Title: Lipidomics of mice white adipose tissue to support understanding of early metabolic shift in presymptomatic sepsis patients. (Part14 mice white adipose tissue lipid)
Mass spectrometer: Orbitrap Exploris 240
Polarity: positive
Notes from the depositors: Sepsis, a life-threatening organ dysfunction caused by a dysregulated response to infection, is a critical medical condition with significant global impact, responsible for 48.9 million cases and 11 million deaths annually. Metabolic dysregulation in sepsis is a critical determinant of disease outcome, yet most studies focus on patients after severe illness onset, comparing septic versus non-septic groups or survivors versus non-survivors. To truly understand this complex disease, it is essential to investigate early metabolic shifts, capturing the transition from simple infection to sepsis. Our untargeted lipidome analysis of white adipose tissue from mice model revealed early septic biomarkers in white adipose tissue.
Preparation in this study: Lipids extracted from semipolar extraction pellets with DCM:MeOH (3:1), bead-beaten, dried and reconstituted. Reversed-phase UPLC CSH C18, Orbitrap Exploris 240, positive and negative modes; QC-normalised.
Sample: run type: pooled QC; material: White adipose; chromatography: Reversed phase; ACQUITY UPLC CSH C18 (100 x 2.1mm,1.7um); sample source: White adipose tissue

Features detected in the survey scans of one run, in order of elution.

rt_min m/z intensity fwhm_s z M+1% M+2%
13.29 1296.343 5.3e6 4 1 125 -
13.29 990.235 3.4e6 8 - - -
13.29 1026.283 3.4e6 8 1 92 -
13.29 1016.266 1.8e6 7 - - -
13.29 758.227 1.8e6 4 1 49 -
13.29 722.528 1.4e6 20 1 58 -
13.29 753.559 1.1e6 5 - - -
13.29 785.577 9.6e5 6 - - -
13.29 816.225 9.5e5 3 - - -
13.29 813.685 8.9e5 5 - - -
13.29 776.616 7.9e5 4 - - -
13.29 756.559 7.0e5 5 - - -
13.29 772.680 6.0e5 5 - - -
13.30 536.613 6.9e6 4 1 46 -
13.30 1222.325 3.1e6 4 1 122 -
13.30 642.546 3.0e6 4 1 55 -
13.30 1029.282 2.0e6 7 - - -
13.30 803.472 1.3e6 6 - - -
13.30 808.595 9.4e5 9 - - -
13.30 814.348 8.9e5 6 - - -
13.30 821.480 7.9e5 6 - - -
13.30 774.569 7.8e5 5 - - -
13.30 647.501 7.7e5 3 - - -
13.30 894.655 6.8e5 5 - - -
13.30 1240.263 6.4e5 13 - - -
13.30 1279.390 6.0e5 3 1 84 -
13.31 596.525 6.0e6 4 1 39 -
13.31 388.394 3.0e6 23 - - -
13.31 601.481 2.7e6 4 1 47 -
13.31 777.575 1.1e6 5 - - -
13.31 652.587 1.1e6 4 - - -
13.31 830.734 1.0e6 5 - - -
13.31 819.482 9.8e5 4 - - -
13.31 798.475 8.9e5 3 - - -
13.31 801.465 8.3e5 4 - - -
13.31 1178.194 8.3e5 11 1 106 85
13.31 854.376 8.2e5 3 - - -
13.31 771.125 8.2e5 5 - - -
13.31 780.577 7.9e5 6 - - -
13.31 341.305 7.9e5 3 - - -
13.31 1235.251 6.5e5 5 - - -
13.31 839.492 5.7e5 5 - - -
13.32 617.454 9.4e5 3 - - -
13.32 888.654 8.9e5 3 - - -
13.32 790.469 8.7e5 4 - - -
13.32 950.706 8.4e5 7 - - -
13.32 775.575 8.3e5 12 3 125 -
13.32 811.601 8.2e5 12 - - -
13.32 709.515 7.4e5 12 - - -
13.32 784.021 7.3e5 5 - - -
13.32 766.121 6.3e5 6 - - -
13.34 627.496 3.4e6 5 1 50 -
13.34 663.575 2.6e6 4 - - -
13.34 667.528 2.5e6 4 1 44 -
13.34 983.259 1.8e6 3 - - -
13.34 982.257 1.7e6 3 - - -
13.34 650.572 1.7e6 6 1 46 -
13.34 643.470 1.4e6 5 - - -
13.34 1238.263 1.2e6 14 - - -
13.34 683.500 9.6e5 7 - - -
13.34 670.540 6.7e5 3 - - -
13.34 830.611 6.2e5 10 - - -
13.34 769.345 6.2e5 7 - - -
13.34 854.128 6.1e5 5 - - -
13.35 652.551 1.4e6 3 - - -
13.35 1236.261 1.3e6 15 - - -
13.35 764.676 9.3e5 5 - - -
13.35 605.585 9.3e5 3 - - -
13.35 708.613 8.2e5 3 - - -
13.35 796.700 7.8e5 6 - - -
13.35 822.603 7.4e5 9 - - -
13.35 770.567 7.0e5 7 - - -
13.35 1270.238 6.1e5 3 - - -
13.35 869.644 5.8e5 6 - - -
13.36 658.541 2.9e6 7 1 44 -
13.36 1116.352 1.5e6 12 - - -
13.36 806.598 1.1e6 8 - - -
13.36 1310.252 1.1e6 12 1 122 -
13.36 686.572 9.9e5 4 - - -
13.36 663.496 8.7e5 6 - - -
13.36 367.321 8.4e5 5 - - -
13.36 1258.186 7.7e5 13 - - -
13.36 807.929 7.3e5 4 - - -
13.36 517.461 6.9e5 3 - - -
13.36 766.235 6.6e5 4 - - -
13.36 1211.270 6.6e5 12 - - -
13.36 764.453 6.4e5 7 - - -
13.36 832.115 5.8e5 5 - - -
13.36 791.695 5.7e5 6 - - -
13.37 892.298 5.9e6 4 1 75 68
13.37 565.567 3.0e6 5 1 38 -
13.37 716.583 2.9e6 3 1 48 -
13.37 964.301 2.7e6 3 1 87 -
13.37 638.656 2.1e6 5 1 41 -
13.37 936.268 1.8e6 4 1 80 85
13.37 1256.187 1.7e6 12 - - -
13.37 1254.190 1.4e6 15 - - -
13.37 951.287 1.3e6 3 - - -
13.37 950.286 1.2e6 5 - - -
13.37 598.540 1.1e6 5 - - -
13.37 837.619 9.0e5 8 - - -
13.37 603.496 8.7e5 4 - - -
13.37 798.257 7.9e5 5 - - -
13.37 785.584 7.1e5 6 - - -
13.37 795.142 6.4e5 7 - - -
13.37 753.223 6.1e5 6 - - -
13.37 816.217 5.6e5 3 - - -
13.38 802.632 4.1e6 5 1 43 -
13.38 1222.248 1.4e6 14 1 108 -
13.38 1237.262 1.1e6 14 - - -
13.38 721.538 1.1e6 5 - - -
13.38 803.153 5.6e5 5 - - -
13.39 826.634 2.2e6 4 1 51 28
13.39 1132.275 1.9e6 7 1 107 -
13.39 787.137 9.5e5 6 - - -
13.39 368.425 6.7e5 20 - - -
13.39 877.644 6.6e5 4 - - -
13.39 851.662 6.0e5 3 - - -
13.39 1330.209 5.7e5 10 - - -
13.39 892.662 5.6e5 5 - - -
13.40 1086.250 6.1e6 6 1 103 96
13.40 1051.153 5.0e6 6 1 62 39
13.40 799.669 4.2e6 5 1 61 -
13.40 1050.158 4.2e6 6 - - -
13.40 1162.284 3.9e6 5 1 101 110
13.40 780.591 3.0e6 5 1 50 -
13.40 1140.257 3.0e6 6 1 31 -
13.40 467.446 2.9e6 4 1 29 -
13.40 608.525 2.5e6 4 1 39 -
13.40 1065.133 2.5e6 6 1 93 97
13.40 1029.177 2.4e6 5 1 54 34
13.40 1027.179 2.2e6 5 1 96 -
13.40 748.620 1.8e6 5 1 47 -
13.40 1045.315 7.0e5 3 - - -
13.40 690.567 6.8e5 11 - - -
13.40 489.428 6.5e5 6 - - -
13.40 824.282 5.6e5 5 3 95 -
13.41 662.572 5.6e6 4 - - -
13.41 1049.151 3.0e6 5 - - -
13.41 1195.313 2.9e6 6 1 48 23
13.41 937.128 1.6e6 5 - - -
13.41 708.512 1.6e6 19 - - -
13.41 804.594 1.5e6 6 - - -
13.41 938.127 1.5e6 4 1 84 58
13.41 758.629 1.3e6 3 - - -
13.41 1070.220 1.2e6 4 1 101 -
13.41 1180.298 1.2e6 7 - - -
13.41 1257.188 1.2e6 12 - - -
13.41 803.666 1.2e6 3 1 43 -
13.41 794.313 1.1e6 4 1 75 63
13.41 1011.168 1.0e6 5 - - -
13.41 1099.215 9.0e5 5 - - -
13.41 613.481 7.3e5 10 - - -
13.41 730.598 7.3e5 3 - - -
13.41 614.484 6.6e5 9 - - -
13.41 1020.356 6.1e5 4 - - -
13.42 1253.283 5.7e6 15 - - -
13.42 702.567 3.6e6 4 1 52 -
13.42 1255.282 2.1e6 31 - - -
13.42 1032.170 1.3e6 3 - - -
13.42 707.523 1.2e6 3 - - -
13.42 800.268 1.1e6 3 1 66 -
13.42 952.300 9.4e5 3 - - -
13.42 1239.263 9.0e5 17 - - -
13.42 744.614 7.1e5 5 - - -
13.42 1201.217 5.9e5 10 - - -
13.42 778.232 5.7e5 12 - - -
13.43 644.562 2.2e6 4 1 53 -
13.43 817.193 2.2e6 4 1 82 65
13.43 670.540 1.9e6 5 1 50 -
13.43 1148.310 1.2e6 3 1 100 80
13.43 649.517 1.2e6 4 1 55 -
13.43 1179.194 7.0e5 3 1 72 -
13.43 1268.240 6.4e5 9 - - -
13.43 645.486 6.1e5 3 - - -
13.43 675.497 5.9e5 3 - - -
13.44 970.297 3.6e6 4 - - -
13.44 624.557 3.0e6 5 1 51 -
13.44 1034.380 1.9e6 3 1 93 81
13.44 629.512 1.6e6 5 1 59 -
13.44 891.212 1.3e6 3 - - -
13.44 892.214 1.2e6 3 1 75 -
13.44 627.535 1.2e6 4 - - -
13.44 1269.238 9.0e5 13 1 83 -
13.44 801.161 8.3e5 4 - - -
13.44 1026.357 7.0e5 3 - - -
13.45 972.296 1.3e6 3 - - -
13.45 1024.358 9.5e5 3 - - -
13.45 1210.272 9.1e5 14 - - -
13.46 1208.273 8.7e5 14 - - -
13.48 774.635 1.7e6 6 1 53 -
13.48 638.607 7.1e5 3 - - -
13.48 626.535 5.5e5 3 - - -
13.49 1005.167 6.1e6 5 1 89 96
13.49 989.186 6.1e6 4 - - -
13.49 878.160 1.9e6 4 - - -
13.49 1140.211 1.3e6 3 - - -
13.49 1155.182 1.0e6 3 1 87 105
13.49 985.373 8.5e5 3 - - -
13.49 986.343 5.8e5 3 - - -
